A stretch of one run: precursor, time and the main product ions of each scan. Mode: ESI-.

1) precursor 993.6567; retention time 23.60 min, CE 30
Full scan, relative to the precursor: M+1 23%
**strong** 112.9867
**medium** 797.6550
**weak** 136.9850	139.8451	180.9737	360.2035	429.1859	600.3436	814.5237	897.5390

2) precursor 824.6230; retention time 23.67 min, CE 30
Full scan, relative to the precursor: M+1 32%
**strong** 281.2487	363.3271
**medium** 253.2172
**weak** 78.9594	116.9768	391.3582	473.9115	487.5680	562.2665	712.8657

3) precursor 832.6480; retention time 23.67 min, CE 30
**strong** 323.2961
**medium** 255.2330	281.2490
**weak** 95.9270	168.0441	309.2799	437.0295	438.0625	466.3313	772.6517

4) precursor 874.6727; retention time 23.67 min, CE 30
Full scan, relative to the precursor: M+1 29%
**strong** 61.9882
**medium** 303.2326
**weak** 68.9718	168.0437	391.3575	618.7883	697.3514	797.6561	857.8054	861.7023

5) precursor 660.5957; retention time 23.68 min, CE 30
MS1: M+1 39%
**strong** 65.9301	205.2569	337.2362	443.2118	530.8437

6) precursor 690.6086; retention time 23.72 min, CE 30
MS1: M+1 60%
**strong** 53.0036	92.0271	121.0761	197.1474	387.2865	388.3580	390.3734	644.6019	674.8395

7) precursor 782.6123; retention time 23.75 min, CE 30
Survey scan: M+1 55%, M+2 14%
**strong** 333.2801	361.3114
**medium** 70.0022	438.2992
**weak** 317.2991	334.2846

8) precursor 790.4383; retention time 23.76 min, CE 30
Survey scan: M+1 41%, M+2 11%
**strong** 69.8935	69.8954	95.1114	121.8630	185.7834	281.2491	329.7238	362.1209	597.3822	753.9272

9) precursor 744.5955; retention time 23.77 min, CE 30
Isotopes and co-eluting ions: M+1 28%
**strong** 281.2487	309.2803
**medium** 713.5389
**weak** 57.9862	125.1000	167.0282	184.0087	227.8081	411.8192

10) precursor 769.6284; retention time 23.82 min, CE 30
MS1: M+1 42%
**strong** 78.9593	140.0128
**medium** 769.6259
**weak** 113.0492	114.9517	155.1369	228.8569	364.1017	503.4016	749.0072

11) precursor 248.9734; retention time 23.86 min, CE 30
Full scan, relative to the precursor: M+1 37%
**strong** 248.9733
**medium** 112.9866
**weak** 103.9212	228.9897

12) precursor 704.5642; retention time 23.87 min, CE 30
**strong** 255.2332
**medium** 51.0061	55.0039	68.9324	70.0057	143.8671	149.9071	164.7998	366.0689	692.1450

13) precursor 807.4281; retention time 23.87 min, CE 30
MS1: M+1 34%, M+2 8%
**strong** 61.9882
**medium** 359.2959
**weak** 71.0471	360.2999	450.7132	464.3140	763.3409

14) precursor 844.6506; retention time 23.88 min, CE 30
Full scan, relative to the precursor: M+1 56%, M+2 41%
**strong** 77.0211	87.9514	139.8361	277.9021	468.5074	814.8585

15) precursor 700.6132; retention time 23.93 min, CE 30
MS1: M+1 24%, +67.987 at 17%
**strong** 154.9889	355.3227	445.6602	551.7944	582.4860	601.5941	609.9273	615.9818	654.6057	692.2501

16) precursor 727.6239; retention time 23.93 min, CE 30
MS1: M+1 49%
**strong** 61.9882
**weak** 59.9890	88.0533	108.9340	109.8479	146.1382	172.0952	228.2094

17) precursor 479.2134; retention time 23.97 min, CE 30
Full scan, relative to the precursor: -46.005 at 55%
**strong** 61.9882	87.0095	136.1172	306.8010	321.3994	467.7752

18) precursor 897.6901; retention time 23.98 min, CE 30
**strong** 87.0094	331.2638	332.2682
**medium** 65.8965	161.9432	676.5743	722.7224	739.0635	786.6895	877.1671

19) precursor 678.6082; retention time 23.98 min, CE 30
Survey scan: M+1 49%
**strong** 61.0373	64.0885	75.0263	103.0568	238.8668	273.7574	290.0528	390.3715	438.5015	572.4241

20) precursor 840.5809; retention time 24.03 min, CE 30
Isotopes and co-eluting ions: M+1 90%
**strong** 281.2487	311.2961
**medium** 253.2174	309.2807
**weak** 110.0713	283.2643	463.2674	695.1797	704.8780	806.2228

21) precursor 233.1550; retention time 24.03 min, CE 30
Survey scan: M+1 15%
**strong** 233.1549
**weak** 83.0507

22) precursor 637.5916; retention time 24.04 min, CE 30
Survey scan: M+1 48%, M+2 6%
**strong** 86.8718	104.0680	122.8979	182.9902	236.9158	240.8011	329.9024	349.7361	375.9339	533.2119

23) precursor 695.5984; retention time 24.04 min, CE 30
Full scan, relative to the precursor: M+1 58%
**strong** 61.9882
**weak** 63.0236	76.0152	117.0494	134.8208	182.8796	304.9303	562.0748	565.7116	647.4937

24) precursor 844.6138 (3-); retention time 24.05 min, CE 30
**strong** 365.3422	501.3339	757.5823
**medium** 255.2332	391.2250	457.4256	519.3455	780.9588	784.6381	2362.4116

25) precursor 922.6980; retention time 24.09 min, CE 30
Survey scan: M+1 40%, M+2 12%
**strong** 303.2332
**medium** 112.9867	576.4409
**weak** 259.2431	304.2359	357.2805	558.4315

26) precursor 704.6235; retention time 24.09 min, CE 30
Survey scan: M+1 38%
**strong** 52.0611	68.9957	79.8910	92.9893	103.0290	112.9867	220.1734	242.8807	293.2139

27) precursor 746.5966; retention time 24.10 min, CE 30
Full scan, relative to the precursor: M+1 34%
**strong** 68.9957	112.9866
**medium** 324.2991
**weak** 187.1343	227.2020	255.2330	367.8008	489.3367	546.1592	575.2546

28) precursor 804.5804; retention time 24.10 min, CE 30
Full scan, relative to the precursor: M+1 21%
**strong** 255.2329	281.2484
**medium** 709.5165
**weak** 82.8759	95.8784	264.9974	265.0551	649.4031

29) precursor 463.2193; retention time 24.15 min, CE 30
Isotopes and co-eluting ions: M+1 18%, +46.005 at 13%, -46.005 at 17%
**strong** 57.0344	87.0093	97.0668	145.0514	261.0381	272.3269	273.1347	274.2010	283.7584	374.8030

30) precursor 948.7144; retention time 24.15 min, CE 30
**strong** 329.2487
**medium** 112.9866	576.4421
**weak** 116.0523	265.0396	285.2585	330.2524	353.0155	454.2078	702.8959

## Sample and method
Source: Homo sapiens
MS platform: Thermo Q Exactive Orbitrap
Extract: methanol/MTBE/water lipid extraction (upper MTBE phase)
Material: pancreatic cancer cells
Strain: MiaPaCa-2
This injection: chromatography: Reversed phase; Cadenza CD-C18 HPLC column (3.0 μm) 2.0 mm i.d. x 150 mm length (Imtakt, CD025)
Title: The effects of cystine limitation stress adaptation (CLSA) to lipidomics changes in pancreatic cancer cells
